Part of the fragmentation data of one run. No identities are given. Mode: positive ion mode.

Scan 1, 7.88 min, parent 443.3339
Ion m/z|intensity
91.070|96
93.073|90
100.077|99
113.073|80
119.069|38
121.097|61
124.097|136
138.101|53
143.024|72
175.116|59
253.187|189
263.112|94
277.143|51
282.230|70
283.261|190
284.287|50
296.300|72
311.189|115
340.322|72
341.356|109
341.382|86
350.983|46
387.171|72
397.284|64
427.289|77
440.410|139
441.240|72
441.411|53
443.332|1000

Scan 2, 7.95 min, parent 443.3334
Ion m/z|intensity
81.068|116
87.045|124
90.985|106
103.096|75
105.065|81
139.107|110
142.981|104
152.073|94
164.987|102
184.209|77
283.099|57
283.262|98
284.271|71
300.114|86
311.161|88
333.085|102
334.138|106
335.160|161
340.314|106
341.325|114
385.242|81
399.233|55
399.269|110
438.248|63
443.335|1000

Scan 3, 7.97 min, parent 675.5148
Ion m/z|intensity
83.050|120
166.933|134
171.062|137
173.115|120
177.118|111
184.066|134
206.077|101
219.224|146
239.110|113
254.006|104
266.885|113
275.089|87
285.062|118
308.093|116
319.253|134
321.239|1000
322.246|99
342.231|172
373.149|130
373.217|158
376.289|165
377.272|250
378.268|189
380.182|104
421.176|118
422.291|134
449.264|99
553.334|156
556.094|99
575.329|141
577.512|99
591.309|97
591.371|83
592.324|99
607.544|94
653.620|106

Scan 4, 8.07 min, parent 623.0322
Ion m/z|intensity
98.976|113
123.038|130
125.993|123
171.071|134
177.092|113
188.101|145
196.999|121
207.990|108
243.210|130
248.913|152
269.941|132
308.114|139
310.299|102
311.000|108
343.214|126
393.345|102
393.975|366
415.979|186
421.177|167
439.001|104
475.994|115
477.988|299
478.094|119
478.997|126
536.466|141
540.011|322
541.008|182
558.014|195
559.014|106
561.009|108
567.506|130
591.329|104
595.527|104
620.316|123
620.440|121
623.032|1000

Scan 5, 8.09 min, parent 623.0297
Ion m/z|intensity
99.997|251
107.088|318
170.133|287
171.138|333
191.230|308
250.071|328
264.263|256
268.134|287
269.940|262
269.996|395
288.195|298
289.948|318
291.115|318
310.933|262
311.961|262
326.303|262
331.946|344
338.878|339
339.295|262
355.976|282
372.957|354
382.130|349
393.960|277
413.979|379
415.963|426
456.052|298
475.985|272
477.911|282
512.084|282
540.010|959
541.055|277
558.010|954
619.434|277
620.335|256
621.426|431
623.034|1000

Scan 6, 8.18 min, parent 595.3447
Ion m/z|intensity
133.099|90
135.119|109
151.039|113
153.125|66
181.175|68
182.165|63
187.785|78
190.075|67
199.170|66
200.176|76
207.220|68
210.198|71
211.060|70
211.130|221
212.133|68
229.069|228
230.077|60
247.147|68
264.265|60
277.157|72
292.708|81
328.346|71
329.341|66
346.210|70
381.182|76
382.162|72
399.198|541
400.213|104
400.255|70
401.196|86
407.188|68
407.276|163
408.276|78
430.270|86
574.384|77
595.346|1000

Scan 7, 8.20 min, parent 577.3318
Ion m/z|intensity
52.947|57
104.991|198
135.002|49
149.016|108
150.025|55
154.149|54
173.055|47
184.069|85
189.077|62
209.035|51
215.099|70
233.113|145
234.108|48
253.275|57
261.145|62
263.161|64
275.132|59
298.095|47
323.200|56
351.136|57
361.170|46
367.206|46
368.277|54
379.170|1000
380.172|220
381.171|51
395.281|68
406.835|47
407.200|497
408.205|104
408.276|58
461.272|53
517.415|44
519.261|55
575.422|66
577.335|141

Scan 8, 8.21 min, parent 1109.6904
Ion m/z|intensity
131.109|47
137.131|36
189.076|42
255.212|43
258.097|34
317.118|37
335.126|38
370.294|39
373.291|34
374.302|34
446.253|34
480.078|61
484.518|46
520.277|44
532.362|38
533.348|48
555.302|52
555.352|48
556.342|64
571.319|40
575.312|38
575.377|38
576.326|56
576.810|36
577.331|1000
577.517|42
578.336|197
579.339|147
580.349|46
596.332|44
597.347|39
635.307|34
636.605|40
670.261|39
803.403|36
1073.376|35

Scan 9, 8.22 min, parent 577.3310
Ion m/z|intensity
104.995|134
119.008|80
129.057|79
130.062|102
149.018|87
161.134|75
171.070|98
189.076|95
233.118|162
261.136|124
264.313|85
266.256|100
279.076|70
280.126|74
349.235|110
375.187|83
379.171|1000
379.230|83
380.174|440
382.193|72
393.175|72
405.253|70
406.482|100
407.201|558
408.211|165
408.412|82
410.927|70
413.259|87
426.328|74
438.256|72
519.260|113
520.145|95
520.261|102
521.276|90
575.384|77
577.336|182

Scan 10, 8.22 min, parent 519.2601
Ion m/z|intensity
107.088|111
119.088|109
140.072|52
147.091|115
153.126|89
166.053|91
168.063|82
175.095|80
176.968|107
202.098|134
230.119|130
242.290|122
251.050|97
252.068|85
255.142|167
260.164|124
287.925|52
291.155|118
307.103|91
308.107|126
316.050|111
357.185|95
363.174|60
364.157|103
364.188|91
419.225|76
429.293|70
437.208|82
457.357|64
478.037|115
499.371|89
513.669|52
517.302|140
517.361|97
519.260|1000

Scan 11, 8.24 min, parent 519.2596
Ion m/z|intensity
103.873|64
119.052|125
160.126|122
184.085|47
187.102|50
207.114|69
251.052|77
257.032|75
258.142|69
260.164|77
287.154|107
305.298|54
307.108|122
308.119|99
309.277|73
327.133|103
329.214|88
345.342|151
346.340|90
363.174|157
363.949|93
364.181|114
364.226|86
403.207|75
407.036|82
419.237|95
463.204|58
482.289|56
503.329|49
516.354|78
517.352|75
519.262|1000

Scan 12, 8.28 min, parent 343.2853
Ion m/z|intensity
86.066|520
97.101|449
123.116|763
135.115|417
137.103|543
145.047|299
228.768|220
270.042|346
273.831|228
289.209|386
296.300|433
296.345|449
324.199|275
325.288|275
326.285|354
341.278|449
343.284|1000

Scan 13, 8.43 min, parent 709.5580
Ion m/z|intensity
127.971|59
149.136|35
181.195|41
184.077|36
185.077|39
189.084|30
191.060|39
214.176|32
215.782|37
231.176|41
237.162|30
244.995|30
257.006|32
302.163|33
324.736|32
326.328|31
340.325|44
343.173|34
346.788|31
353.266|974
353.342|42
354.092|31
354.270|321
355.278|36
356.269|51
377.301|50
377.378|33
378.335|86
379.282|1000
380.286|254
381.292|69
408.770|42
465.339|30
707.481|30

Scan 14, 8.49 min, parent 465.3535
Ion m/z|intensity
102.093|60
181.074|86
182.952|114
184.947|94
193.082|64
195.118|79
211.134|93
212.090|99
216.098|74
239.143|76
264.155|79
285.005|81
301.086|64
307.121|96
309.966|41
311.292|74
319.260|88
329.250|46
353.235|124
354.242|58
360.142|83
368.352|311
369.358|63
382.193|79
388.365|71
389.228|89
390.209|55
408.296|71
417.664|68
452.337|102
460.163|51
462.481|69
465.354|1000

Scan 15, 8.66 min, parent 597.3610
Ion m/z|intensity
91.059|161
95.084|145
163.151|108
164.151|96
165.153|114
171.068|120
173.073|129
194.091|96
195.173|120
211.058|402
211.125|135
212.136|131
229.071|557
240.166|133
242.280|94
281.122|114
287.167|112
339.182|106
381.179|98
399.199|808
400.151|110
400.197|200
409.244|118
409.292|182
410.290|135
427.229|231
428.239|125
435.414|102
449.341|108
452.726|118
520.223|96
558.929|127
574.264|100
594.542|133
595.386|96
597.361|1000

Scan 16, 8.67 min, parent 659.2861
Ion m/z|intensity
149.060|100
158.991|75
165.138|91
239.132|69
279.123|71
287.184|71
299.140|96
303.231|107
306.132|109
312.157|73
334.159|93
338.030|78
338.172|107
339.255|103
379.288|123
404.369|82
421.181|77
448.363|73
450.302|89
471.096|85
495.268|215
551.557|71
564.413|75
572.593|71
575.351|73
581.245|144
582.247|71
583.231|73
584.249|68
607.402|71
619.337|105
621.341|71
621.376|82
639.311|80
652.858|71
659.285|1000

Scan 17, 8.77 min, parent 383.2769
Ion m/z|intensity
105.069|433
109.093|345
119.089|453
159.068|1000
160.071|284
171.117|304
172.077|345
173.087|372
177.158|345
184.069|453
186.086|257
187.094|297
188.156|412
198.097|277
199.120|257
205.193|324
213.244|345
214.122|358
215.130|433
215.181|345
229.147|210
247.047|297
260.161|324
284.194|345
296.208|264
304.746|250
324.316|331
327.239|419
368.342|155
374.418|379
381.296|304
383.274|595

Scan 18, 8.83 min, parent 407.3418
Ion m/z|intensity
103.072|146
107.088|123
109.047|90
120.082|308
135.120|99
138.133|129
145.047|120
150.096|157
150.142|88
151.086|127
165.097|135
167.039|95
169.108|131
179.180|112
183.999|108
184.076|396
185.010|103
185.078|105
192.130|105
206.155|161
241.026|97
250.177|232
250.219|114
264.268|110
265.270|245
267.171|99
271.989|92
289.164|97
292.276|97
306.285|112
317.292|95
333.222|105
405.168|129
405.350|112
405.381|153
407.340|1000

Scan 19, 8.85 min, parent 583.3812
Ion m/z|intensity
85.026|31
88.038|39
155.019|32
163.144|30
164.156|28
167.978|31
182.844|41
184.069|32
187.057|109
200.131|29
211.131|39
212.136|28
232.926|33
239.163|335
239.204|31
240.169|39
242.280|31
249.193|32
264.266|34
267.198|33
283.261|33
357.186|32
385.220|347
386.223|83
387.220|46
397.371|35
404.793|33
413.296|29
419.306|28
435.194|28
437.323|468
438.326|210
439.332|52
477.885|29
510.350|27
583.382|1000

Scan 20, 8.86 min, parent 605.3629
Ion m/z|intensity
97.104|70
104.993|56
107.010|70
122.123|46
150.025|50
171.099|66
185.079|49
188.999|63
189.182|64
207.106|49
233.108|59
252.052|45
261.147|70
262.145|64
264.274|101
283.243|48
343.217|49
347.185|44
379.172|119
381.171|44
407.201|1000
408.199|203
409.201|46
409.232|57
410.334|64
426.222|61
435.229|118
435.281|45
474.311|50
517.329|52
589.363|66
602.938|59
603.407|133
603.442|59
603.514|50
605.365|118

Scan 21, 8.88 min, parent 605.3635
Ion m/z|intensity
93.071|97
116.998|94
123.116|83
137.138|107
138.052|101
188.099|96
189.938|92
237.291|89
247.241|83
253.880|79
261.146|91
263.161|102
277.137|91
277.213|89
303.751|87
379.171|211
380.178|86
392.159|76
397.309|107
402.229|87
407.203|1000
408.204|137
410.202|86
419.278|78
423.380|152
435.227|208
436.241|87
441.028|89
491.187|92
516.322|78
599.210|119
603.109|107
603.415|102
603.435|122
603.450|158
605.358|191

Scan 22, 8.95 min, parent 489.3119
Ion m/z|intensity
64.928|83
125.024|88
151.006|77
155.085|78
157.082|69
172.120|72
192.105|84
205.017|66
207.142|91
214.010|68
221.135|46
225.096|68
233.148|88
251.039|75
260.097|54
265.057|63
286.722|38
292.259|72
313.279|83
322.343|41
324.993|63
328.234|65
355.080|63
372.186|68
389.310|78
412.233|54
415.408|71
429.277|83
430.443|75
445.271|37
446.375|71
463.315|57
479.987|37
487.217|71
487.359|54
489.311|1000

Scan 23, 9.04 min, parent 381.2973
Ion m/z|intensity
83.087|274
88.053|417
93.073|373
96.090|333
116.974|255
129.050|338
131.002|559
132.085|309
135.078|377
138.980|279
139.009|260
140.981|476
143.017|319
144.997|304
145.013|255
153.026|304
157.000|274
159.068|632
165.025|260
166.997|279
171.034|412
172.074|1000
172.989|274
174.990|260
184.096|284
185.012|265
185.052|299
187.003|574
205.071|319
209.058|304
214.127|314
228.144|255
255.050|289
278.068|323
282.193|250
329.261|284

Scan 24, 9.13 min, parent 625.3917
Ion m/z|intensity
123.045|107
133.103|115
158.976|89
162.082|110
170.995|89
186.963|96
211.150|110
219.139|89
229.066|96
239.110|96
243.284|96
257.180|102
260.161|99
291.129|92
333.967|92
393.962|102
413.288|104
427.230|203
428.237|151
437.319|219
456.002|169
457.980|117
475.988|100
477.991|107
480.065|100
540.007|324
541.015|207
558.019|170
559.019|112
560.246|92
604.623|117
622.026|1000
622.122|94
623.028|293
623.376|115
625.390|532

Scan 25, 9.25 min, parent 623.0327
Ion m/z|intensity
106.847|208
184.091|155
227.129|164
248.986|179
252.276|241
270.186|143
274.931|164
276.886|149
282.284|188
289.994|188
308.177|164
310.947|143
323.229|161
331.962|211
349.956|146
373.964|149
392.860|152
408.304|164
413.983|155
415.971|164
428.174|220
438.394|179
444.906|143
455.987|220
477.456|158
477.988|342
479.003|158
480.322|188
540.008|1000
541.008|372
558.014|199
615.479|161
620.638|193
620.905|158
621.431|164
623.037|584

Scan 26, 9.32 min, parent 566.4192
Ion m/z|intensity
113.134|95
120.082|164
123.085|102
126.098|133
149.026|102
166.097|155
197.887|91
199.024|89
219.115|89
242.875|106
262.252|122
268.170|102
273.256|100
279.189|106
281.292|108
282.273|316
283.259|102
285.818|102
286.178|1000
286.235|93
287.186|356
289.195|91
294.278|108
299.315|95
310.306|228
335.283|135
343.210|111
349.272|91
396.845|93
401.181|106
407.232|102
423.375|102
426.222|128
431.396|119
449.328|95
482.337|111

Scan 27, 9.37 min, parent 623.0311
Ion m/z|intensity
87.050|180
106.021|194
107.088|205
122.992|183
168.981|241
181.797|180
183.904|187
186.969|205
237.220|194
242.283|216
258.148|201
262.252|230
283.263|266
288.945|227
290.925|194
350.231|216
381.152|201
393.979|277
396.968|201
415.988|183
437.399|180
455.995|313
475.990|205
476.023|284
477.987|360
478.972|187
537.386|187
540.006|1000
541.005|327
541.047|216
558.018|486
577.384|209
620.393|187
620.437|223
621.427|191
623.035|583

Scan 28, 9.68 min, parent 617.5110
Ion m/z|intensity
87.044|490
101.062|331
136.111|497
137.059|352
152.073|386
157.122|393
181.139|386
181.163|365
184.064|386
214.054|365
217.151|345
239.169|421
246.919|345
254.105|352
282.280|531
315.295|435
334.836|414
337.113|338
340.289|400
357.095|393
373.964|317
374.934|359
445.318|427
455.991|352
465.337|345
477.987|421
490.457|365
522.474|331
540.003|490
557.361|379
558.016|317
573.361|331
577.318|386
597.552|455
615.453|448
615.576|1000

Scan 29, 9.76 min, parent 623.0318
Ion m/z|intensity
99.997|160
111.078|233
112.881|169
124.088|163
125.994|242
149.133|175
157.097|166
160.083|169
176.014|157
200.077|172
203.184|157
234.017|190
246.151|202
248.983|181
262.108|181
271.953|263
283.102|205
287.946|423
291.200|178
291.950|190
344.762|166
353.958|269
413.975|220
417.956|190
455.983|233
475.988|160
477.997|163
483.250|172
495.005|163
540.007|671
541.000|233
558.016|598
578.364|169
613.173|181
620.585|172
623.035|1000

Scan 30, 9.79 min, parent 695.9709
Ion m/z|intensity
87.045|1000
107.082|109
115.075|120
117.094|157
145.090|192
175.136|216
186.084|105
200.121|468
203.125|421
204.133|124
205.136|117
229.152|122
230.192|115
233.174|105
235.204|128
243.151|124
258.160|132
260.163|163
261.173|262
262.175|212
287.181|120
291.215|117
325.205|118
359.812|138
360.208|126
403.378|117
417.247|202
432.929|113
507.292|111
525.277|118
551.515|155
572.389|105
590.362|148
606.090|115
651.422|117
694.460|117

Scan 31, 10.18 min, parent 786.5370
Ion m/z|intensity
175.137|78
179.787|70
184.075|1000
185.074|60
195.012|97
203.123|71
204.135|90
215.184|85
217.148|82
226.156|97
233.172|67
242.281|88
260.183|70
266.194|74
328.259|62
345.224|68
482.372|71
516.078|73
526.968|82
536.350|83
605.547|131
617.517|183
618.523|103
619.549|64
639.493|67
644.543|62
663.466|66
664.439|88
670.190|94
670.530|88
687.619|68
689.627|97
734.513|63
783.354|85
783.482|75
784.701|73

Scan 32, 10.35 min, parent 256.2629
Ion m/z|intensity
53.913|37
104.049|45
106.041|50
115.054|37
118.067|35
128.052|79
130.064|50
132.021|50
132.080|35
133.058|42
135.111|41
146.061|244
147.066|56
147.089|33
148.069|34
155.061|36
158.055|45
159.069|31
162.049|38
170.105|41
172.078|36
175.063|429
176.065|37
181.912|31
184.079|57
184.099|38
186.055|1000
187.061|108
188.073|86
189.077|56
200.074|102
200.122|33
201.076|45
202.086|78
214.080|41

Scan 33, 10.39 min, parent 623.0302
Ion m/z|intensity
115.099|236
123.997|155
133.085|213
206.971|216
242.296|181
247.113|184
261.162|197
264.266|184
286.945|168
292.949|226
293.215|161
309.288|190
310.005|194
340.358|158
385.464|210
391.982|177
393.971|184
455.193|313
455.977|284
475.991|236
477.982|426
497.769|174
509.340|168
511.307|158
540.003|758
558.021|213
559.033|252
565.575|187
567.245|187
574.368|161
581.362|255
602.552|168
619.508|290
620.364|277
620.526|229
623.031|1000

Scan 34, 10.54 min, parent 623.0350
Ion m/z|intensity
121.101|297
132.989|264
173.141|228
189.111|240
225.998|215
253.266|268
264.268|223
268.988|215
273.190|211
274.944|256
285.953|244
295.268|305
300.290|215
310.310|260
312.298|228
339.304|244
340.307|236
340.370|256
349.733|220
395.983|232
413.972|480
455.264|228
477.992|662
497.275|240
540.006|1000
541.008|337
558.019|354
560.524|268
564.366|260
602.431|220
609.408|244
619.368|284
619.510|260
620.361|419
620.549|293
623.031|349

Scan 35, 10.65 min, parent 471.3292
Ion m/z|intensity
87.048|131
163.141|114
191.181|205
232.132|142
251.098|179
260.161|165
326.285|122
330.185|102
335.018|54
402.380|91
425.278|105
425.309|193
425.348|168
443.130|99
456.180|159
467.307|108
468.412|77
469.251|128
469.309|153
469.344|310
469.395|131
471.329|1000

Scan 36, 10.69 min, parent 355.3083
Ion m/z|intensity
86.101|121
95.049|119
120.045|93
130.061|117
131.075|105
132.082|103
136.087|81
158.076|105
159.091|89
171.091|225
176.064|95
184.109|81
185.017|54
185.109|87
200.038|64
213.135|145
227.156|119
255.180|74
265.280|58
271.216|60
272.120|117
297.231|107
311.182|76
324.334|117
353.352|113
355.311|1000

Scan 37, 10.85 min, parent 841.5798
Ion m/z|intensity
87.045|613
99.083|214
115.077|185
117.092|185
175.130|309
200.089|223
200.120|737
200.933|185
201.060|188
201.125|188
203.128|1000
229.141|301
230.150|214
233.175|358
255.158|344
258.165|251
261.171|257
263.174|176
284.710|176
285.210|243
287.182|208
287.683|214
313.212|168
316.211|474
319.215|185
343.203|171
395.263|194
399.232|205
455.340|176
533.326|162
617.514|217
643.549|211
671.576|194
764.492|168
819.048|173
841.589|286

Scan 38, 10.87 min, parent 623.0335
Ion m/z|intensity
115.075|429
197.077|450
246.145|450
261.172|464
263.035|522
264.271|543
264.938|471
269.941|386
275.258|343
282.276|372
283.283|429
290.925|372
308.129|393
314.381|350
332.955|343
345.335|350
349.960|357
369.094|479
403.263|364
415.972|871
455.988|672
457.970|343
473.014|379
477.988|386
540.000|1000
541.001|522
559.517|336
564.409|443
567.317|379
589.397|457
590.624|407
607.579|350
619.376|400
620.450|400
621.405|650
621.418|543

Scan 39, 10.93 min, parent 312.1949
Ion m/z|intensity
91.053|156
104.061|110
110.098|168
118.062|110
120.043|118
130.061|176
133.050|231
146.060|159
154.062|116
161.086|182
169.087|142
172.081|231
174.056|301
175.063|358
176.066|280
186.057|1000
186.085|150
187.055|280
188.070|465
189.082|211
197.085|145
199.063|171
202.084|113
212.115|211
214.135|116
226.084|110
226.129|133
227.063|107
240.104|197
251.131|162
256.260|136
268.293|127
270.277|110
270.303|165
282.079|133
312.195|266

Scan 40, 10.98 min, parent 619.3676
Ion m/z|intensity
103.003|322
114.090|306
124.013|403
127.064|357
155.093|286
238.219|235
245.940|326
249.151|286
267.184|275
270.914|332
282.286|240
290.928|347
307.277|271
337.160|245
357.188|230
393.972|311
395.966|265
398.974|337
399.256|255
411.362|291
470.306|240
475.986|286
477.991|271
505.336|281
516.325|301
540.014|475
542.027|250
558.016|281
558.024|347
559.380|235
559.521|357
574.358|235
612.065|250
615.586|362
616.632|291
619.376|1000

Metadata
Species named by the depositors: Homo sapiens
Mass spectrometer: maXis
Preparation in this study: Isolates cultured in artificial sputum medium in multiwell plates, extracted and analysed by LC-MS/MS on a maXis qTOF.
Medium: artificial sputum medium
Material: culture
Study: CF Strains ASM Media
Tags: Cystic Fibrosis, isolates, pathogen
Accession: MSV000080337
